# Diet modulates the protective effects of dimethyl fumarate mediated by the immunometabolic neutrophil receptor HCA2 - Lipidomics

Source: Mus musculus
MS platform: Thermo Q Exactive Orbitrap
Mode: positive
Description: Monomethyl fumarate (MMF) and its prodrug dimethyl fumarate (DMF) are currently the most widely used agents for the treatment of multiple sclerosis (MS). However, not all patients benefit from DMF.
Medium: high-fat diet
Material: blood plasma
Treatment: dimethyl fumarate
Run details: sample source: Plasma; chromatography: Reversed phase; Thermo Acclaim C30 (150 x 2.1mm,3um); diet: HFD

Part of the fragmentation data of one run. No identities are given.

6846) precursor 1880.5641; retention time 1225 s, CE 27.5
339.2905 442
345.2295 334
409.9447 383
533.0267 355
558.2270 461
577.6354 380
601.5249 999
651.5379 464
1064.9158 441
1237.5612 425

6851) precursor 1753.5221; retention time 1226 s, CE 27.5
121.1017 108
123.1172 105
135.1173 94
263.2378 208
575.5056 811
576.5087 275
599.5054 961
600.5088 300
601.5209 999
602.5249 332

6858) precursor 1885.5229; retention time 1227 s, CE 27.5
165.8164 190
258.3112 181
286.7587 180
383.6237 209
427.0505 209
515.0574 232
953.7628 999
954.7593 486
979.7762 324
1003.7792 504

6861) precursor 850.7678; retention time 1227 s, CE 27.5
91.9489 999
91.9550 644
93.0080 280
95.0859 368
382.4098 330
420.9971 324
577.5063 384

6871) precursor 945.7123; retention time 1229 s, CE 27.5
83.0856 51
91.9505 136
95.0860 46
575.5023 102
597.4856 131
599.5043 86
621.4842 110
634.8516 44
795.2079 42
877.7314 999

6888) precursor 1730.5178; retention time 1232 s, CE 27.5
575.5068 980
576.5099 999
577.5175 735
599.5093 669
600.5150 594
601.5192 559
717.7798 309
1123.0092 322
1175.8153 334
1657.7312 358

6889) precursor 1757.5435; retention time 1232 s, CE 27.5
263.2382 403
576.5112 999
577.5227 509
599.5073 542
600.5146 839
601.5211 688
602.5256 863
603.5336 476
877.7295 828
903.7553 444

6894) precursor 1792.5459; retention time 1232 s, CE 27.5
135.1173 830
263.2348 688
372.6102 596
423.2284 723
457.6100 551
553.4225 626
575.5063 855
601.5245 999
653.5577 704
1159.2313 864

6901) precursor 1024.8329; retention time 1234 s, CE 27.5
77.9161 131
91.9483 225
91.9546 395
184.0744 315
449.7668 138
583.7860 150
584.4142 167
662.4069 145
855.4149 157
956.7780 999

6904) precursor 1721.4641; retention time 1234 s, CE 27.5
729.5480 419
865.7275 621
866.7487 427
877.7375 999
903.7481 937
904.7488 684
929.7600 770
930.7678 515
997.9524 465
1370.3586 435

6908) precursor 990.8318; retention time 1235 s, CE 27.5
82.9452 179
91.9523 999
102.1153 204
119.8996 209
178.7850 202
198.9743 200
509.0171 229
644.9202 215
930.7504 244

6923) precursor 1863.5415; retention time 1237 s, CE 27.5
647.5015 176
673.5206 126
903.7561 173
904.7523 106
929.7593 835
930.7605 378
955.7756 999
956.7797 562
981.7899 391
982.7991 168

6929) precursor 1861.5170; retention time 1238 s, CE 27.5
340.2943 300
502.2416 260
604.5432 253
625.5178 351
649.5202 321
903.7393 282
929.7603 538
953.7557 823
954.7661 361
979.7654 999

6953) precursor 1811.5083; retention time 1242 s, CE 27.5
601.5210 284
602.5250 676
603.5358 695
604.5386 638
605.5467 287
647.5076 263
903.7381 740
904.7482 408
929.7581 999
930.7679 652

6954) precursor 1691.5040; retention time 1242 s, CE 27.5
570.5485 72
575.5060 86
577.5174 38
592.5273 62
597.4866 120
599.5007 40
623.5026 61
834.7562 375
879.7440 999
880.7456 52

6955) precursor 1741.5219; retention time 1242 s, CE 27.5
603.5380 71
625.5190 130
626.5247 47
647.4985 91
648.5089 51
673.5222 44
834.7577 135
835.7625 70
929.7607 999
930.7639 693

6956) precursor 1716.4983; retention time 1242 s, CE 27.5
570.5502 244
601.5201 472
602.5243 661
603.5286 594
604.5374 315
605.5423 251
834.7645 247
903.7437 999
904.7479 700
905.7587 665

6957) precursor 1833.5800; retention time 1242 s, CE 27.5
135.1175 119
203.1802 164
265.2535 243
339.2907 268
575.5079 144
601.5221 834
603.5374 999
604.5425 140
651.5406 190
653.5609 148

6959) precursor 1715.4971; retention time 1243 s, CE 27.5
523.4750 146
524.4774 144
570.5490 371
571.5526 388
601.5209 730
602.5242 999
603.5331 717
604.5395 466
605.5435 182
903.7466 298

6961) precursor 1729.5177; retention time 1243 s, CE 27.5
121.1013 248
203.1812 256
549.4893 317
575.5061 741
577.5216 999
599.5061 345
601.5195 456
603.5382 397
779.8699 216
1065.0277 246

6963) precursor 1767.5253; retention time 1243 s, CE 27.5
624.5048 211
625.5131 210
880.7488 402
881.7510 369
882.7576 404
906.7668 411
907.7634 612
908.7632 548
909.7748 178
955.7733 999

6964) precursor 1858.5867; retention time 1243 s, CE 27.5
577.5228 304
601.5189 214
603.5403 650
623.5056 225
625.5405 204
824.3837 201
905.7627 736
906.7642 999
1091.4844 210
1533.9908 252

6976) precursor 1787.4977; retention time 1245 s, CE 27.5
601.5208 480
602.5242 764
603.5309 720
604.5389 448
605.5421 214
879.7429 341
880.7516 195
905.7657 199
929.7603 999
930.7638 635

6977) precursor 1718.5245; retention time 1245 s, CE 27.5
601.5225 133
602.5261 74
603.5369 67
623.5028 245
624.5065 78
625.5189 98
834.7572 271
835.7575 135
905.7603 999
906.7633 710

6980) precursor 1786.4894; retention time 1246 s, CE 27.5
135.1171 98
263.2379 89
265.2534 211
601.5206 999
602.5244 985
603.5324 822
604.5388 531
605.5436 193
879.7424 137
929.7599 452

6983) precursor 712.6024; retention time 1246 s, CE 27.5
91.9492 999
91.9551 786
117.1443 355
132.8208 350
576.8701 434

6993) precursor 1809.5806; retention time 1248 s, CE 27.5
135.1171 231
265.2530 226
577.5191 410
578.5237 253
601.5208 995
602.5266 276
603.5363 999
604.5402 343
627.5359 304
629.5523 360

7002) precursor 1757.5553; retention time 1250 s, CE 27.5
265.2532 125
575.5052 401
576.5085 138
577.5207 368
578.5237 129
599.5052 113
601.5207 999
602.5243 372
603.5363 570
604.5399 190

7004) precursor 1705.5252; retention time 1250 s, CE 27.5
239.2371 106
263.2377 89
551.5051 297
552.5072 128
575.5052 999
576.5085 373
577.5208 493
578.5244 185
601.5205 494
602.5238 181

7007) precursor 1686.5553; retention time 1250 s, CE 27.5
523.4720 337
570.5496 898
575.5051 999
577.5197 822
601.5208 801
853.7314 129
854.7300 223
855.7392 131
879.7294 134
880.7499 165

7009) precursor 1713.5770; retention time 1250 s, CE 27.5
570.5505 610
601.5200 999
602.5269 461
603.5359 840
604.5387 406
854.7336 758
855.7381 510
880.7441 870
881.7504 835
882.7551 454

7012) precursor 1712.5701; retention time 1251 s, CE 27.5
570.5469 185
597.4868 179
601.5199 394
603.5347 276
853.7277 486
854.7322 726
855.7337 287
879.7427 579
880.7483 999
881.7510 417

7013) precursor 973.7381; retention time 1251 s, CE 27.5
72.9455 30
81.0706 33
91.9509 240
95.0861 50
225.7552 34
601.5167 107
603.5318 75
623.5034 178
625.5166 106
905.7593 999

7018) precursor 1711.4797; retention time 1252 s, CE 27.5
575.5019 118
577.5208 88
597.4871 265
601.5250 91
623.5016 137
853.7261 773
854.7310 496
879.7437 999
880.7469 641
905.7651 110

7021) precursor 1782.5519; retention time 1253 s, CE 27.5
265.2533 199
575.5062 408
577.5220 999
578.5255 384
601.5213 583
603.5338 636
625.5248 284
651.5478 174
1116.7994 162
1335.0758 161

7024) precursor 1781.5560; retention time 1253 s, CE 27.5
179.5574 212
233.0668 211
575.5189 244
577.5186 999
601.5216 497
603.5447 430
625.5327 231
651.5440 325
1159.0679 267
1230.8889 278

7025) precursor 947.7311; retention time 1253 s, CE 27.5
81.0702 43
91.9520 149
95.0860 70
575.5031 68
577.5221 78
597.4871 100
599.5022 44
601.5212 47
623.4968 113
879.7457 999

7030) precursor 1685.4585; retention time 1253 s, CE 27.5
299.6549 246
317.9189 274
318.9379 239
359.7588 230
756.2211 311
823.6774 309
853.7293 999
854.7363 520
879.7548 835
1115.0055 293

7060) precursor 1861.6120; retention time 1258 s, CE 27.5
133.5217 398
216.2749 460
252.9839 518
267.1609 486
344.1979 527
603.5435 999
653.5554 880
881.7518 887
1073.4034 716
1794.6481 790

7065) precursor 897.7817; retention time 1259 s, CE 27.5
81.0702 707
91.9517 929
95.0860 999
109.1018 416
121.1020 651
123.1170 567
135.1170 451
264.2694 376
265.2726 646
600.5080 628

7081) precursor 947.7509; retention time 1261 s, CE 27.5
91.9504 999
125.9276 720
193.2367 649
219.1236 643
404.9572 897

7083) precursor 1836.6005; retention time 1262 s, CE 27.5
165.8058 370
193.0708 320
217.6338 356
218.7604 382
247.1068 373
274.2078 500
483.9001 599
603.5424 491
882.7568 604
908.7802 999

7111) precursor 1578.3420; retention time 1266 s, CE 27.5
577.5177 97
578.5294 79
599.5032 193
600.5070 94
603.5357 71
604.5428 39
625.5196 118
626.5240 74
881.7602 997
882.7627 999

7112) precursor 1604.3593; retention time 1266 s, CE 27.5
603.5404 93
605.5530 29
623.5032 31
625.5180 174
627.5350 35
907.7748 999
1475.4993 21

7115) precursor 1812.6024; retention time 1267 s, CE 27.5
203.1812 221
265.2534 275
339.2888 328
415.8559 153
577.5231 530
603.5380 999
604.5433 231
605.5526 737
606.5605 214
629.5598 300

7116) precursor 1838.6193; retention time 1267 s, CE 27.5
135.1169 413
166.8391 292
205.1205 312
386.9391 358
414.1331 356
599.6485 501
603.5366 999
605.5548 843
808.1773 436
908.7762 528

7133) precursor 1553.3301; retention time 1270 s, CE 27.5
138.2913 117
155.2201 155
192.4546 148
194.8982 149
247.3808 177
448.6737 275
599.5086 338
666.0023 254
855.7395 999
856.7448 909

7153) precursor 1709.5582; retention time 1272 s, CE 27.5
187.1869 726
193.2908 622
195.2136 643
213.6622 681
245.7790 642
361.4801 832
380.9880 977
469.4477 999
484.7535 847
726.2479 993

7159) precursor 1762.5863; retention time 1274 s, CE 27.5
152.4045 566
162.2815 504
201.3173 687
222.8003 676
361.5343 802
425.3551 759
496.7542 965
603.7738 865
688.4407 999
1504.9299 925

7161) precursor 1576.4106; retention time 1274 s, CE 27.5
417.5564 207
531.8856 291
601.5152 457
603.5390 999
604.5439 449
605.5547 426
758.8978 248
879.0645 297
901.8156 246
955.5065 291

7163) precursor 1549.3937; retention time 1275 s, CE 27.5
143.7534 82
218.2986 125
271.2784 121
281.5147 135
575.5057 238
577.5221 999
603.5370 667

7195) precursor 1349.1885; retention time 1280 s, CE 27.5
95.0862 327
109.1017 428
135.1167 349
147.1171 445
148.1215 410
161.1334 466
293.8465 329
369.3519 851
370.3549 999
1160.4241 342

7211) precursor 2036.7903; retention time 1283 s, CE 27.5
147.1173 104
149.1330 48
161.1330 103
175.1487 51
203.1799 42
233.2269 41
243.2115 68
287.2737 40
369.3526 999
370.3558 132

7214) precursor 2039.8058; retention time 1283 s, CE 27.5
147.1172 155
149.1331 68
161.1332 136
175.1489 54
203.1805 66
243.2123 71
287.2747 54
369.3525 999
370.3559 703
371.3600 173

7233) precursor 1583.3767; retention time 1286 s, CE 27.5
408.9898 87
436.9295 93
568.4323 86
605.5571 141
625.5208 129
627.5390 113
883.7751 350
884.7856 452
909.7919 947
910.7937 999

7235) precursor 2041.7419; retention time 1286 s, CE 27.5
147.1175 206
184.5367 160
327.2324 661
369.3545 695
370.3573 606
695.5708 999
910.2703 286
1191.9099 250
1442.3234 244
1980.6837 280

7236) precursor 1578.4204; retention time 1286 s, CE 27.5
265.2545 257
577.5201 372
578.5271 269
579.5408 356
580.5446 278
603.5370 399
605.5551 999
606.5562 554
615.2797 259
1275.1016 252

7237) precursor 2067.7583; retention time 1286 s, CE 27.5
200.4950 296
216.5953 305
254.5402 357
267.3174 390
392.5650 360
543.0447 476
695.5753 898
721.5917 999
892.1360 472
1398.6987 495

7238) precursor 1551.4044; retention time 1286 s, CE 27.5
118.0455 189
140.0613 251
150.8889 279
183.1345 280
205.4884 252
577.5226 614
578.5231 510
579.5379 999
605.5546 660
872.3063 431

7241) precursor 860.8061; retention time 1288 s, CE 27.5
63.0400 393
71.0858 972
85.1014 910
91.9490 999
91.9542 587
203.9488 494
246.2728 431
827.6545 451

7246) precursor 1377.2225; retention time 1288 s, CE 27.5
97.9762 488
342.9479 542
348.2337 674
365.8022 620
369.3535 959
383.3693 999
614.7087 574
727.4980 693

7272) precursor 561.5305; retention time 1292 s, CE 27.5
57.0702 758
69.0704 418
71.0860 717
85.1015 719
91.9523 999
97.1015 430
176.9259 384
202.8528 373
238.9886 412
538.3157 384

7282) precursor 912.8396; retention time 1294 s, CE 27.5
71.0857 999
85.1013 798
91.9510 976
95.0853 453
118.9289 286
222.9052 294
356.0767 382
426.1054 335
591.5648 400
896.8484 386

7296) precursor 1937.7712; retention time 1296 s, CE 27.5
135.1174 59
147.1174 93
149.1329 39
161.1331 106
175.1486 48
215.1797 42
243.2114 51
259.2432 40
369.3526 999
370.3557 147

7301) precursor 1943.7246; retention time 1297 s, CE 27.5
303.2298 343
329.2456 45
369.3532 137
370.3572 117
371.3640 48
645.5657 47
671.5760 999
672.5813 280
779.5921 46
801.3930 39

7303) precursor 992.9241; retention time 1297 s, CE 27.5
81.0704 483
91.9485 765
91.9545 488
95.0859 382
135.1173 477
147.1172 605
161.1337 635
248.7702 308
369.3510 999
403.8070 330

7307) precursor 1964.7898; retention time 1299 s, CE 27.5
135.1173 68
147.1173 100
149.1330 41
161.1330 106
175.1486 52
215.1801 40
233.2270 42
243.2114 62
369.3528 999
370.3559 142

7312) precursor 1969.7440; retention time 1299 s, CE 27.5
303.2303 343
304.2341 23
369.3526 105
370.3557 68
371.3605 25
671.5763 999
672.5792 250

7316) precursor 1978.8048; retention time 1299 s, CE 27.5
147.1173 142
161.1329 147
175.1483 83
203.1801 67
215.1805 59
243.2118 89
369.3526 999
370.3553 156
383.3683 403
384.3702 66

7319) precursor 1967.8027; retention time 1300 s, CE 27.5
135.1173 96
147.1173 128
149.1331 67
161.1330 151
175.1488 70
189.1644 51
243.2115 71
369.3527 999
370.3561 538
371.3615 123

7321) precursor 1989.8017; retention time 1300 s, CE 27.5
147.1171 114
149.1327 38
161.1330 100
175.1479 66
215.1797 34
233.2272 38
243.2124 54
257.2272 59
369.3527 999
370.3555 174

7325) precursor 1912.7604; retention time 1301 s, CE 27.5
139.8555 105
140.7691 88
147.1170 109
154.2215 102
161.1319 114
225.6212 122
257.2272 132
369.3517 999
928.8203 176
1352.9097 187

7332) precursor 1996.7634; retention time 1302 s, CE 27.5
303.2302 504
369.3517 440
370.3561 208
397.3854 246
671.5778 999
672.5815 223
695.5777 199
697.5905 573
698.5965 224
699.6113 362

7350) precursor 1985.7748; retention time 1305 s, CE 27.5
303.2305 979
621.7361 160
671.5752 999
672.5817 486
673.5918 333
685.5945 559
686.6055 186
699.6129 722
892.6071 154
1506.3124 152

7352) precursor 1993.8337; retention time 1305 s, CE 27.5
147.1169 176
149.1322 140
161.1326 161
243.2116 109
369.3529 999
370.3560 351
397.3839 567
398.3890 132
695.5771 109
1960.6207 112

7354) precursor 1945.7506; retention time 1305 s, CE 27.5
303.2287 713
465.1931 169
567.6487 167
613.0686 185
671.5778 999
672.5807 501
673.5906 679
685.5971 471
699.6057 317
1452.4440 207

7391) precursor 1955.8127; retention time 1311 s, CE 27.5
153.5647 138
161.1327 141
175.1485 147
204.4823 141
358.0135 147
369.3528 999
370.3552 723
378.8022 146
673.5920 238
1310.6508 204

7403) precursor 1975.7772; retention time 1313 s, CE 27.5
147.1171 76
161.1329 74
243.2119 40
305.2458 340
306.2485 38
369.3524 568
370.3556 134
371.3596 61
673.5912 999
674.5954 236

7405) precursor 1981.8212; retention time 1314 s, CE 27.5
147.1173 157
161.1329 172
243.2108 82
305.2460 273
312.2902 100
369.3524 999
370.3557 862
371.3591 331
673.5914 855
680.6355 357

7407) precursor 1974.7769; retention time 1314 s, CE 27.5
147.1173 172
161.1329 153
175.1489 94
203.1805 71
243.2108 81
305.2458 321
369.3524 999
370.3557 901
371.3594 299
673.5911 962

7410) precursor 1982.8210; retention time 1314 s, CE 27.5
147.1174 69
305.2457 363
312.2897 183
369.3524 490
370.3562 185
371.3595 79
673.5916 999
674.5958 224
680.6356 500
681.6387 106

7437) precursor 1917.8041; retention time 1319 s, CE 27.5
135.1172 75
147.1172 105
149.1329 42
161.1329 107
175.1486 56
233.2269 43
243.2113 60
259.2426 46
369.3526 999
370.3556 159

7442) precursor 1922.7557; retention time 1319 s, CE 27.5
161.1327 43
279.2301 119
305.2459 375
369.3523 229
370.3560 101
371.3599 49
647.5759 240
648.5821 64
673.5913 999
674.5945 249

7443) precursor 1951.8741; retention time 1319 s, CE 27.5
135.1173 71
147.1173 113
161.1330 113
243.2115 72
305.2458 83
369.3525 999
370.3556 160
673.5917 148
674.5947 157
675.5991 67

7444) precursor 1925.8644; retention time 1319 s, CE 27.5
135.1172 75
147.1172 111
161.1330 110
175.1486 60
305.2462 92
369.3526 999
370.3557 186
673.5911 168
674.5947 196
675.5989 85

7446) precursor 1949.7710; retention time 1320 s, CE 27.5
135.1165 28
147.1174 42
161.1326 30
305.2459 407
306.2497 30
369.3526 241
370.3559 74
371.3607 24
673.5915 999
674.5950 255

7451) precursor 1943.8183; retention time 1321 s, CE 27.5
135.1172 80
147.1172 108
161.1330 118
175.1489 48
203.1797 41
215.1801 41
243.2114 52
259.2432 46
369.3524 999
370.3556 159

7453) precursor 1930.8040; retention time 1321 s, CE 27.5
147.1173 45
279.2287 132
312.2895 359
369.3518 248
370.3584 43
647.5748 227
648.5873 50
679.6306 62
680.6354 999
681.6356 234

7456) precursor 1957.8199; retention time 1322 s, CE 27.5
135.1167 117
147.1167 124
305.2459 322
312.2916 226
369.3523 999
383.3673 238
673.5906 604
674.5960 431
680.6354 597
681.6387 393

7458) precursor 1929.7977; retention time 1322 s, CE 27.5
279.2304 148
312.2890 332
369.3518 467
370.3549 309
371.3623 141
647.5782 330
676.6090 89
679.6296 132
680.6351 999
1423.9314 77

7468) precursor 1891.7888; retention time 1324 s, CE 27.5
135.1174 68
147.1172 98
161.1329 98
175.1487 46
189.1643 49
215.1795 44
233.2276 40
243.2119 64
369.3526 999
370.3560 147

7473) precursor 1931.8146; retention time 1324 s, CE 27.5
147.1171 101
161.1326 151
175.1483 73
312.2903 124
313.2933 74
369.3526 999
383.3681 180
647.5760 95
680.6322 368
681.6375 268

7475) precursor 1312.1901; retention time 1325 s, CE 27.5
91.9513 999
147.1177 128
305.2447 459
314.3163 136
369.3522 173
383.8805 129
673.5875 510
687.6070 852
909.4988 119
1104.6356 113

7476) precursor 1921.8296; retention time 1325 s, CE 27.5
135.1168 98
147.1171 109
149.1326 63
161.1330 134
203.1798 51
243.2114 80
369.3528 999
370.3560 463
371.3637 144
671.5753 121

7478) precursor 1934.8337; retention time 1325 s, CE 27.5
135.1171 130
147.1167 183
161.1329 227
175.1484 102
243.2111 108
369.3526 999
370.3561 541
371.3623 113
383.3683 222
384.3716 105

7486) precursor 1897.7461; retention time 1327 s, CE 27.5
177.7846 189
220.8529 243
226.3050 235
279.2301 584
369.3522 626
371.3629 348
557.9279 343
647.5815 999
775.9242 345
1700.3715 349

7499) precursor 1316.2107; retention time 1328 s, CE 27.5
91.9525 999
135.1167 218
147.1167 191
161.1328 200
369.3508 827
370.3562 553
627.0406 191
645.2389 188
780.0029 201
946.0944 191

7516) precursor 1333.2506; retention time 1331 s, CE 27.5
363.1742 439
369.3539 999
383.3704 472
419.9102 440
451.8260 466
680.6251 595

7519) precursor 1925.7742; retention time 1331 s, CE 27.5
303.2808 563
367.3131 611
674.6016 999
1667.5419 971

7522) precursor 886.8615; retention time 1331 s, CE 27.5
69.0700 368
71.0860 378
83.0859 517
91.9520 999
91.9842 359
97.1016 828
118.9080 341
189.8578 363
555.1118 424
589.5947 557

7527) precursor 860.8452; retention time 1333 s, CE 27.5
69.0701 608
71.0858 391
83.0858 999
85.1014 496
91.9487 419
91.9538 403
97.1016 861
111.1171 356
559.5505 316
563.5802 586

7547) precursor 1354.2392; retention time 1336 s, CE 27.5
333.2789 501
378.1254 156
631.3757 176
701.6285 999
794.1141 167
1168.5330 177

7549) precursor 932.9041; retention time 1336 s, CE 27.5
71.0857 673
83.0859 856
85.1014 742
91.9494 999
91.9547 535
97.1016 759
111.1171 604
413.7346 377
495.6706 380
731.5714 407

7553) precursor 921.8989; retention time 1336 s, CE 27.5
71.0857 961
85.1015 921
91.9492 999
91.9550 741
128.9220 433
594.3990 436
620.9856 530
635.7162 432
705.8739 449
744.8615 460

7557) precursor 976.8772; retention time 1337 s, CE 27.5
83.0861 160
91.9499 520
95.0859 271
109.1017 192
455.3544 157
591.2906 137
633.5964 162
934.1780 147
976.8786 999

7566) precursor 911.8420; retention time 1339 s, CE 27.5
91.9484 164
91.9543 150
187.8848 72
293.8447 91
614.5282 84
911.8419 999

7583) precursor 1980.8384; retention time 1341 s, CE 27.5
161.1329 34
307.2617 431
308.2647 44
348.2889 40
369.3519 257
370.3555 58
673.5975 55
675.6076 999
676.6086 253
716.6387 72

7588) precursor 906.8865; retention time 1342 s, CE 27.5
71.0858 854
85.1014 915
91.9515 999
97.1015 372
98.0068 321
226.9517 564
246.0003 339
316.6894 325
331.6509 283
874.5607 352

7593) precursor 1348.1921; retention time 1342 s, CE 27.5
136.8907 143
283.7477 173
327.2314 442
333.9970 166
450.7350 147
695.5734 999
806.8915 158
924.9276 167

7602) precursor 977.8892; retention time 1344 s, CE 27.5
71.0857 61
81.0700 96
85.1014 78
91.9538 123
95.0858 96
97.1014 90
109.1018 98
111.1168 67
678.6458 87
977.8905 999

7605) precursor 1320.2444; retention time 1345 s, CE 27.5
91.9505 853
147.1168 186
161.1334 201
218.8508 160
279.1827 186
369.3516 999
370.3549 334
372.3577 211
404.4171 161

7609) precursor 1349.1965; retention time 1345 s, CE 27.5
131.8951 353
240.9085 453
297.0221 384
327.2289 515
536.1221 482
680.1315 462
695.5684 565
696.5748 999
1203.9929 539

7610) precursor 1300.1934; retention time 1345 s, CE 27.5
90.0313 218
91.9521 999
147.1864 181
204.1921 210
300.3376 216
696.7903 260
865.2710 240
920.3961 218
1266.0806 263

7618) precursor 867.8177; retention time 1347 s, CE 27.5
91.9500 287
183.2319 284
237.8292 291
261.9261 273
281.2652 283
867.8096 999

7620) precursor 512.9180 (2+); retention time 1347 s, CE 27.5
71.9527 738
89.0603 794
91.9490 993
91.9537 787
101.2763 743
194.5869 769
196.3774 999
288.9341 828
329.6679 834
447.8524 748

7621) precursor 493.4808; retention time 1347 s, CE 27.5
57.9697 99
75.0262 217
82.0764 117
91.9536 142
93.0368 542
116.1299 101
196.1638 103
264.0935 108
367.7158 111
493.4828 999

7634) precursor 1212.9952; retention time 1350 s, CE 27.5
91.9494 938
147.1169 777
197.0819 999
404.2785 691
506.8837 785
754.3804 744
888.4356 810

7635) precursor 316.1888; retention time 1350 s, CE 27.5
91.9510 58
107.1217 26
139.8960 27
174.8969 26
196.2011 28
256.2635 49
256.9764 28
260.1272 50
316.1893 999
